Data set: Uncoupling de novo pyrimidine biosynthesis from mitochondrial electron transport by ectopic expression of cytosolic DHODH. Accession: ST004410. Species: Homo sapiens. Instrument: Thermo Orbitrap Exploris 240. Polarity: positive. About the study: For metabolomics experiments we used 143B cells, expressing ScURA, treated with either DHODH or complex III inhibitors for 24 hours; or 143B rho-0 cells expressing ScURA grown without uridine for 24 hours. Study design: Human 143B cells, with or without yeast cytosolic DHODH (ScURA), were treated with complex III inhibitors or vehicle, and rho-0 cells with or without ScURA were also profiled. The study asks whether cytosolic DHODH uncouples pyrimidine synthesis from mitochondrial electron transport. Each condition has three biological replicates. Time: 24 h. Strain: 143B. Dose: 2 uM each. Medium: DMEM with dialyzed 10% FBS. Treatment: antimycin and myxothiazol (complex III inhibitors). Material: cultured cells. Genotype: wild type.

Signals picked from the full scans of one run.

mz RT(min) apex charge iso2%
88.076 0.34 3.9e6 - -
100.076 0.36 5.0e6 - -
100.076 0.39 4.4e6 - -
104.071 0.52 1.8e6 - -
104.071 0.58 1.9e6 - -
104.071 0.61 1.8e6 - -
100.076 0.63 2.7e6 - -
212.095 0.75 3.7e6 - -
104.071 0.77 1.9e6 - -
171.113 0.80 1.7e6 - -
212.095 0.86 3.8e6 - -
104.071 0.88 2.0e6 - -
212.095 0.93 3.8e6 - -
171.113 0.93 1.8e6 - -
104.071 0.96 1.9e6 - -
104.071 1.05 2.4e6 - -
194.085 1.07 1.6e6 - -
212.095 1.08 7.1e6 - -
171.113 1.08 1.9e6 - -
535.265 1.08 1.4e6 1 -
549.281 1.10 2.7e6 1 7
521.250 1.10 1.8e6 1 7
85.076 1.12 4.0e6 - -
758.570 1.13 3.6e6 1 -
706.538 1.13 2.7e6 1 14
760.585 1.15 1.8e7 1 11
732.554 1.15 5.7e6 1 -
808.585 1.15 2.0e6 1 -
810.601 1.15 2.0e6 1 -
782.569 1.15 2.0e6 1 -
784.586 1.15 1.6e6 1 -
488.203 1.16 2.1e8 1 9
456.177 1.16 3.5e7 1 8
786.601 1.16 8.7e6 1 28
439.151 1.16 6.8e6 1 10
703.575 1.16 2.9e6 1 -
746.606 1.16 2.4e6 1 12
734.571 1.16 2.4e6 1 13
391.284 1.18 1.4e6 1 -
504.199 1.19 4.0e6 1 9
488.226 1.19 1.5e6 1 -
474.188 1.21 2.1e6 1 5
104.071 1.27 1.9e6 - -
414.285 1.32 2.3e6 - -
294.206 1.33 2.3e6 1 -
404.207 1.35 1.4e7 1 3
387.180 1.36 1.6e7 1 3
160.043 1.38 2.1e7 1 5
280.263 1.38 2.6e6 1 -
341.196 1.38 1.5e6 1 -
335.106 1.39 6.3e7 1 4
176.071 1.39 1.2e7 1 -
296.258 1.39 3.3e6 1 -
352.133 1.39 3.3e6 1 -
183.078 1.39 2.0e6 1 -
357.088 1.41 8.7e6 1 5
207.159 1.41 1.5e6 1 73
373.062 1.41 1.5e6 1 10
691.187 1.41 1.5e6 1 -
192.138 1.43 5.1e6 1 -
158.154 1.43 3.7e6 1 -
438.169 1.43 3.5e6 1 3
226.180 1.44 3.0e6 1 -
244.191 1.44 2.4e6 1 9
163.133 1.46 1.5e6 1 -
245.186 1.46 1.5e6 1 -
212.164 1.50 2.1e6 1 -
182.154 1.52 2.7e6 1 -
231.170 1.53 2.6e6 1 -
239.149 1.56 3.9e6 1 -
195.123 1.56 2.5e6 - -
217.155 1.56 2.3e6 - -
190.107 1.56 2.2e6 - -
198.149 1.56 2.0e6 - -
326.207 1.56 1.6e6 - -
171.113 1.58 5.2e6 1 -
354.145 1.58 5.1e6 1 -
456.126 1.58 4.4e6 - -
170.117 1.58 1.7e6 - -
285.133 1.58 1.7e6 - -
233.150 1.58 1.5e6 - -
194.085 1.60 3.5e6 1 5
307.115 1.60 2.2e6 1 -
212.095 1.61 1.7e7 1 4
114.091 1.61 8.6e6 - -
104.071 1.61 6.0e6 1 -
171.113 1.61 5.5e6 1 -
190.107 1.61 4.3e6 1 -
234.077 1.61 2.6e6 - -
353.117 1.61 2.1e6 1 4
114.091 1.67 1.6e7 1 -
242.100 1.72 9.4e6 1 1
104.071 1.72 5.6e6 - -
220.118 1.73 7.7e7 1 1
305.124 1.73 5.1e6 1 1
298.097 1.73 3.7e6 1 4
202.107 1.73 1.7e6 1 -
190.107 1.77 2.6e6 - -
124.039 1.77 2.1e6 1 -
104.071 1.78 4.9e6 - -
104.071 1.84 4.3e6 - -
194.085 1.84 1.8e6 - -
104.071 1.87 4.2e6 - -
100.076 1.92 2.8e6 - -
104.071 2.00 2.5e6 - -
100.076 2.19 2.8e6 - -
100.076 2.38 3.4e6 - -
239.139 2.39 6.6e6 1 -
355.064 2.39 5.5e6 1 4
304.300 2.39 4.9e6 1 2
226.180 2.39 1.7e6 1 -
306.181 2.39 1.6e6 1 -
298.097 2.41 2.2e7 1 4
123.055 2.41 2.1e7 1 -
167.093 2.41 4.7e6 1 -
354.145 2.41 4.2e6 1 -
233.150 2.41 3.7e6 - -
189.123 2.41 2.9e6 1 -
170.118 2.41 2.3e6 1 -
515.170 2.41 2.1e6 - -
229.155 2.41 1.9e6 1 -
148.043 2.41 1.9e6 - -
203.139 2.41 1.7e6 - -
176.038 2.41 1.5e6 - -
456.126 2.42 5.0e6 1 9
212.095 2.44 6.3e6 - -
171.113 2.44 1.8e6 - -
220.118 2.45 8.2e6 - -
124.039 2.48 8.2e6 1 -
168.065 2.48 5.7e6 1 1
124.039 2.52 1.0e7 1 -
234.077 2.53 1.7e6 - -
104.071 2.56 2.5e6 - -
100.076 2.58 2.9e6 - -
171.113 2.58 1.8e6 - -
221.121 2.72 1.0e7 - -
104.071 2.78 3.0e6 - -
171.113 2.79 2.0e6 - -
220.118 2.81 1.5e8 1 -
242.100 2.81 2.0e7 1 -
461.211 2.81 3.0e6 1 3
202.107 2.84 3.1e6 1 -
100.076 2.92 3.1e6 - -
305.124 2.96 1.2e7 1 -
212.095 2.96 6.6e6 - -
268.104 3.03 3.3e6 1 -
171.113 3.04 1.9e6 - -
100.076 3.06 3.1e6 - -
100.076 3.11 2.9e6 - -
353.117 3.17 3.9e6 1 -
166.086 3.20 1.6e7 - -
171.113 3.20 1.8e6 - -
167.090 3.25 1.8e6 - -
120.081 3.29 3.3e6 - -
194.085 3.31 1.6e6 - -
220.118 3.38 4.2e6 - -
104.071 3.40 3.0e6 - -
120.081 3.42 8.5e6 - -
167.090 3.42 5.9e6 - -
171.113 3.42 2.1e6 - -
132.102 3.48 2.8e6 - -
100.076 3.49 3.1e6 - -
166.086 3.51 1.4e8 - -
120.081 3.51 2.3e7 1 -
171.113 3.51 2.1e6 - -
234.077 3.52 3.1e6 1 6
166.086 3.59 1.7e8 1 -
120.081 3.59 2.5e7 1 -
120.081 3.60 2.6e7 1 -
212.095 3.60 1.6e7 - -
194.085 3.62 2.8e6 - -
171.113 3.62 2.2e6 - -
132.102 3.63 1.1e7 - -
86.096 3.70 3.7e6 - -
132.102 3.80 4.5e7 - -
86.096 3.85 8.3e6 1 -
104.071 3.85 3.2e6 - -
100.076 3.85 2.9e6 - -
86.097 3.87 8.5e6 1 -
86.096 3.94 1.5e7 1 -
219.098 3.94 3.0e6 - -
194.085 3.96 2.4e6 - -
171.113 3.96 2.0e6 - -
241.080 3.96 2.0e6 - -
212.095 3.97 1.2e7 - -
133.105 3.97 5.4e6 - -
104.071 4.02 2.7e6 - -
86.096 4.05 2.0e7 1 -
133.105 4.08 8.1e6 - -
234.077 4.08 2.8e6 - -
194.085 4.08 2.4e6 - -
86.097 4.10 2.3e7 1 -
171.113 4.11 2.2e6 - -
86.096 4.14 2.7e7 1 -
212.095 4.14 1.3e7 1 -
133.105 4.14 9.4e6 1 1
100.076 4.14 3.2e6 - -
132.102 4.21 1.4e8 - -
150.058 4.21 2.4e6 - -
132.102 4.27 1.3e8 - -
194.085 4.27 2.1e6 - -
86.096 4.28 2.6e7 - -
150.058 4.30 4.2e6 - -
132.103 4.30 2.5e6 - -
104.071 4.35 2.7e6 - -
150.058 4.36 5.5e6 - -
171.113 4.41 2.1e6 - -
85.076 4.41 2.0e6 - -
86.096 4.42 2.4e7 - -
150.058 4.44 8.4e6 - -
118.086 4.44 1.6e6 1 -
171.113 4.45 2.3e6 - -
86.096 4.47 2.5e7 - -
150.058 4.50 1.0e7 - -
132.102 4.53 1.2e8 1 -
212.095 4.53 1.4e7 - -
86.096 4.55 2.7e7 1 -
100.076 4.56 2.9e6 - -
133.032 4.59 1.8e6 - -
86.097 4.61 2.1e7 - -
150.058 4.64 2.7e7 1 -
86.096 4.64 2.1e7 - -
104.071 4.64 2.6e6 - -
171.113 4.70 2.1e6 - -
132.102 4.72 6.6e7 - -
150.058 4.75 4.3e7 - -
212.095 4.75 1.7e7 - -
133.032 4.75 4.5e6 - -
104.071 4.75 2.9e6 - -
194.085 4.75 2.7e6 - -
234.077 4.75 2.3e6 - -
150.058 4.79 4.7e7 - -
133.105 4.79 2.4e6 - -
150.058 4.83 4.4e7 1 5
133.032 4.83 4.6e6 - -
104.071 4.83 3.1e6 - -
194.085 4.83 2.6e6 - -
133.032 4.84 5.0e6 - -
212.095 4.86 1.7e7 - -
100.076 4.87 2.9e6 - -
104.053 4.87 2.3e6 - -
104.071 4.92 3.4e6 - -
100.076 4.92 3.0e6 - -
104.053 4.93 2.5e6 - -
171.113 4.93 2.1e6 - -
189.074 5.00 3.2e6 - -
159.092 5.00 1.4e6 - -
104.071 5.04 3.8e6 - -
205.097 5.07 3.2e7 1 1
171.113 5.07 2.1e6 - -
159.092 5.07 1.9e6 1 -
188.071 5.09 3.3e7 1 1
118.086 5.09 3.8e6 - -
72.081 5.12 1.5e6 - -
118.086 5.17 9.1e6 - -
171.113 5.18 2.3e6 - -
234.077 5.20 2.3e6 - -
72.081 5.21 3.5e6 - -
118.086 5.26 2.6e7 - -
150.058 5.28 2.8e6 - -
104.071 5.29 4.4e6 - -
72.081 5.31 6.5e6 - -
126.136 5.32 4.0e6 - -
119.090 5.32 1.7e6 - -
119.090 5.37 2.1e6 - -
118.086 5.43 5.1e7 - -
126.136 5.43 8.3e6 - -
116.071 5.43 4.9e6 - -
132.102 5.43 1.7e6 - -
150.058 5.43 1.7e6 - -
72.081 5.45 1.7e7 - -
118.086 5.46 6.5e7 - -
212.095 5.46 2.0e7 - -
104.071 5.46 4.2e6 - -
116.071 5.49 1.6e7 - -
171.113 5.51 2.8e6 - -
118.086 5.52 8.3e7 1 -
72.081 5.52 2.0e7 1 -
72.081 5.54 2.2e7 1 -
194.085 5.54 3.1e6 - -
116.071 5.55 3.3e7 - -
80.131 5.57 3.6e6 1 -
70.065 5.57 2.4e6 - -
72.081 5.60 1.9e7 - -
126.137 5.60 1.5e7 1 1
70.065 5.62 4.7e6 - -
80.131 5.62 3.3e6 1 -
171.113 5.62 2.8e6 - -
116.071 5.63 6.7e7 - -
126.136 5.63 1.5e7 1 1
118.088 5.63 1.8e6 - -
117.074 5.69 6.1e6 1 -
194.085 5.69 2.9e6 - -
171.113 5.72 2.6e6 - -
116.071 5.74 1.4e8 - -
70.065 5.74 8.0e6 - -
116.071 5.77 1.6e8 1 -
70.065 5.82 1.0e7 - -
116.071 5.85 2.2e8 - -
70.065 5.88 1.3e7 - -
70.065 5.91 1.1e7 1 -
182.081 5.91 1.7e6 - -
116.071 5.93 2.3e8 1 -
100.076 5.93 2.8e6 - -
90.091 5.93 1.7e6 1 -
70.065 5.94 1.4e7 1 -
194.085 5.96 3.1e6 - -
182.081 5.97 4.3e6 - -
327.159 5.97 3.8e6 1 5
90.091 5.97 1.6e6 1 -
116.073 5.99 2.8e6 - -
116.073 6.00 1.4e6 - -
116.071 6.03 1.9e8 - -
234.077 6.03 2.5e6 - -
104.071 6.06 2.7e6 - -
171.113 6.10 3.6e6 - -
220.118 6.10 2.2e6 - -
132.102 6.10 1.9e6 - -
165.055 6.11 8.3e6 - -
100.076 6.14 2.7e6 - -
171.113 6.17 2.6e6 - -
165.055 6.19 1.3e7 - -
122.081 6.19 2.9e6 - -
118.086 6.20 2.5e6 - -
212.095 6.22 3.5e7 1 5
136.076 6.22 3.6e6 - -
104.071 6.22 3.1e6 - -
171.113 6.23 2.5e6 - -
179.041 6.25 1.8e6 - -
104.071 6.28 2.8e6 - -
165.055 6.30 1.5e7 1 1
213.098 6.30 2.8e6 1 5
177.043 6.30 2.2e6 - -
194.085 6.30 1.8e6 - -
123.044 6.30 1.6e6 - -
147.044 6.30 1.6e6 - -
182.081 6.31 8.5e7 1 -
116.071 6.31 1.2e7 - -
122.081 6.31 8.7e6 1 1
136.076 6.31 4.1e6 1 -
179.041 6.31 2.5e6 - -
183.084 6.37 7.8e6 - -
136.076 6.37 3.7e6 - -
171.113 6.39 1.9e6 - -
177.043 6.45 4.3e6 - -
179.041 6.45 4.1e6 - -
194.085 6.45 2.4e6 - -
220.118 6.45 2.2e6 - -
179.041 6.69 4.5e6 - -
181.038 6.70 1.6e6 - -
179.041 6.81 5.6e6 - -
181.038 6.84 1.8e6 - -
166.053 6.87 1.6e6 1 5
247.058 6.95 2.1e6 1 -
179.041 7.01 6.9e6 - -
181.038 7.03 2.3e6 - -
100.076 7.03 2.0e6 - -
120.066 7.04 2.5e6 - -
554.057 7.09 1.8e6 - -
717.061 7.11 9.5e6 1 -
709.073 7.11 8.8e6 1 -
179.041 7.11 7.1e6 - -
177.043 7.12 7.6e6 - -
287.044 7.12 2.9e6 - -
283.050 7.12 2.8e6 - -
553.059 7.12 2.0e6 - -
120.066 7.14 1.0e7 1 -
274.092 7.14 7.1e6 1 -
336.053 7.14 4.8e6 - -
713.067 7.15 2.1e7 1 79
711.070 7.15 1.8e7 1 -
310.113 7.15 1.4e7 1 2
338.050 7.15 1.0e7 - -
292.103 7.15 5.4e6 1 -
285.047 7.15 4.7e6 - -
446.054 7.15 3.0e6 - -
552.060 7.15 2.2e6 - -
551.062 7.15 1.5e6 - -
342.044 7.17 3.3e6 - -
102.055 7.17 2.9e6 - -
444.057 7.17 2.4e6 - -
707.076 7.17 2.3e6 - -
448.051 7.17 1.7e6 1 35
340.047 7.18 7.8e6 - -
719.059 7.18 3.9e6 - -
181.038 7.18 2.4e6 - -
104.107 7.18 1.4e6 - -
198.097 7.20 1.5e6 - -
102.055 7.23 2.4e7 1 -
74.060 7.23 2.1e7 1 -
121.069 7.23 8.7e6 1 -
132.077 7.23 8.2e6 - -
332.095 7.23 2.1e6 - -
203.053 7.23 1.9e6 - -
120.066 7.25 2.0e8 1 1
184.073 7.25 4.1e6 - -
170.058 7.25 2.5e6 - -
309.129 7.25 2.0e6 1 -
414.102 7.25 1.7e6 - -
194.102 7.25 1.6e6 - -
